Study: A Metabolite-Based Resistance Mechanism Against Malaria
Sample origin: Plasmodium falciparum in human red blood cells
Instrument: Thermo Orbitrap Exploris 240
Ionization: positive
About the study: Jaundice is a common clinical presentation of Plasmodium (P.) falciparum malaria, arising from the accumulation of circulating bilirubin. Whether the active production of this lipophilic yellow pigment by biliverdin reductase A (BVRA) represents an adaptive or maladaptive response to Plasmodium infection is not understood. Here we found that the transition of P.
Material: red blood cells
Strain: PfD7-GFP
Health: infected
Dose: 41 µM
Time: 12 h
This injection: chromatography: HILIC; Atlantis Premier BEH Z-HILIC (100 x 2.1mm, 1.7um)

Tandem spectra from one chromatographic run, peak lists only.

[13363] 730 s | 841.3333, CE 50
<pre>
[841.2209, 100%]
[1157.6128, 74%]
</pre>

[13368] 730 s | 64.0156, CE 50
<pre>
[40.8242, 99%]
[46.8944, 100%]
</pre>

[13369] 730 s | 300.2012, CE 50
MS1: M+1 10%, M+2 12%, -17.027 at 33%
<pre>
[120.1504, 82%]
[180.0869, 100%]
[214.0563, 70%]
[222.9059, 82%]
</pre>

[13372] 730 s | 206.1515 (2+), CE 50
<pre>
[53.8328, 5%]
[55.5382, 5%]
[58.0651, 30%]
[60.0808, 11%]
[62.5052, 5%]
[70.0652, 17%]
[84.0806, 32%]
[102.8942, 5%]
[109.0094, 5%]
[184.1570, 6%]
[199.7929, 5%]
[206.1520, 100%]
[224.6637, 5%]
[241.1540, 8%]
[353.5870, 5%]
</pre>

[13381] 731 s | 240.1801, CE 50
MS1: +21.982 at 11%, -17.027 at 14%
<pre>
[111.8057, 83%]
[113.3349, 100%]
[133.1875, 96%]
[141.3057, 85%]
</pre>

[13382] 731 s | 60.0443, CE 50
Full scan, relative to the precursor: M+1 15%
<pre>
[42.0338, 2%]
[43.0178, 33%]
[43.2833, 1%]
[60.0443, 100%]
</pre>

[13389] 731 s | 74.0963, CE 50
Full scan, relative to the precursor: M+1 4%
<pre>
[46.0651, 11%]
[74.0964, 100%]
</pre>

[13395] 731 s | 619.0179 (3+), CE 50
<pre>
[157.5084, 90%]
[235.0771, 93%]
[831.6112, 86%]
[1265.6619, 97%]
[1442.8555, 100%]
</pre>

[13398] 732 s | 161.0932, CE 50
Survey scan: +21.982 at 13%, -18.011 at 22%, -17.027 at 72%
<pre>
[95.4081, 30%]
[114.0847, 100%]
[115.0890, 39%]
[134.5612, 25%]
</pre>

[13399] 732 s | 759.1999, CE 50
<pre>
[110.6734, 85%]
[129.2529, 87%]
[159.5803, 84%]
[316.0842, 100%]
[741.9250, 94%]
</pre>

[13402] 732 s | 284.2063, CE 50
<pre>
[50.1098, 87%]
[62.8322, 81%]
[93.3873, 100%]
[133.2437, 88%]
[135.9036, 84%]
[147.0087, 80%]
[228.4322, 100%]
[249.7032, 81%]
</pre>

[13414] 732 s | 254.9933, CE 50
<pre>
[51.1092, 78%]
[71.5275, 65%]
[72.2642, 72%]
[88.4930, 72%]
[95.5139, 74%]
[155.9982, 90%]
[183.0087, 100%]
</pre>

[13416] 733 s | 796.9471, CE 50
<pre>
[84.0802, 44%]
[101.1567, 35%]
[110.0715, 100%]
[141.5517, 30%]
[142.7868, 30%]
[333.9901, 32%]
</pre>

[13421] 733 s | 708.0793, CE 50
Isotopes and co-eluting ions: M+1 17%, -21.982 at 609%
<pre>
[80.2208, 100%]
[203.5213, 91%]
</pre>

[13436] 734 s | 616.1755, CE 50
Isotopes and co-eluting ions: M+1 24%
<pre>
[80.9199, 27%]
[166.1187, 23%]
[259.9945, 20%]
[276.7725, 22%]
[280.1610, 24%]
[372.7776, 25%]
[483.1357, 37%]
[497.1433, 43%]
[498.1482, 69%]
[557.1655, 81%]
[616.1779, 100%]
</pre>

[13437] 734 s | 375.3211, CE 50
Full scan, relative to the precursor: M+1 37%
<pre>
[50.1793, 79%]
[72.2799, 84%]
[77.8266, 80%]
[117.6514, 100%]
[275.5266, 77%]
</pre>

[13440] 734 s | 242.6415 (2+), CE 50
<pre>
[52.7210, 6%]
[58.0651, 67%]
[67.0542, 20%]
[70.0287, 6%]
[70.0650, 10%]
[73.5348, 5%]
[74.0237, 16%]
[84.0807, 100%]
[85.0642, 6%]
[88.0392, 69%]
[98.0780, 9%]
[99.0077, 5%]
[116.0343, 12%]
[134.0452, 15%]
[142.3525, 6%]
[153.6125, 24%]
[176.1240, 9%]
[185.1287, 28%]
[195.1120, 6%]
[195.1494, 14%]
[197.6447, 9%]
[240.1706, 43%]
[242.6420, 31%]
[261.1581, 6%]
[265.3394, 5%]
[306.2167, 28%]
[334.2107, 11%]
[351.2398, 16%]
[369.2511, 18%]
[417.3092, 5%]
</pre>

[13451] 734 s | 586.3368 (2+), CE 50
<pre>
[222.9146, 73%]
[228.4261, 100%]
[231.6776, 66%]
[1024.8185, 69%]
</pre>

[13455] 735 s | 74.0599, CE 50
<pre>
[46.0650, 100%]
[74.0600, 6%]
</pre>

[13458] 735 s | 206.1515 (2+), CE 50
<pre>
[58.0651, 35%]
[60.0809, 11%]
[70.0652, 16%]
[73.2306, 7%]
[84.0809, 31%]
[85.7628, 7%]
[96.9451, 6%]
[206.1522, 100%]
[240.1696, 7%]
[241.1546, 10%]
</pre>

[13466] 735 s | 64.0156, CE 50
<pre>
[40.9177, 89%]
[49.1496, 98%]
[59.3289, 100%]
</pre>

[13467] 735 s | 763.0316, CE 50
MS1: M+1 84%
<pre>
[132.1221, 85%]
[142.0606, 82%]
[158.8174, 92%]
[256.0947, 83%]
[287.9574, 100%]
</pre>

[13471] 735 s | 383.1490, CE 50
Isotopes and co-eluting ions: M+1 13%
<pre>
[108.0556, 37%]
[109.0640, 30%]
[127.0327, 100%]
[280.0865, 86%]
[305.3711, 38%]
[339.1589, 47%]
</pre>

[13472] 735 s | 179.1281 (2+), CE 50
<pre>
[69.5342, 75%]
[84.1089, 70%]
[99.9540, 87%]
[203.2891, 72%]
[266.0518, 100%]
[345.7115, 79%]
</pre>

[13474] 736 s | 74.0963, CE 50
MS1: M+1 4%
<pre>
[46.0650, 11%]
[74.0963, 100%]
</pre>

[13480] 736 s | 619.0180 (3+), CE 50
<pre>
[228.4286, 92%]
[325.4243, 92%]
[700.2441, 84%]
[1121.0967, 100%]
</pre>

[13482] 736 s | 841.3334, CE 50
<pre>
[4360.2124, 87%]
[4765.6836, 100%]
</pre>

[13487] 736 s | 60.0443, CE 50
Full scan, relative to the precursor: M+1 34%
<pre>
[42.0337, 1%]
[43.0177, 34%]
[60.0443, 100%]
</pre>

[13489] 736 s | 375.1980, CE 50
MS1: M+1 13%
<pre>
[55.9432, 34%]
[70.0649, 74%]
[146.9213, 42%]
[375.1982, 100%]
</pre>

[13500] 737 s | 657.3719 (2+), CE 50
<pre>
[165.8706, 100%]
[354.4625, 99%]
[725.8083, 92%]
</pre>
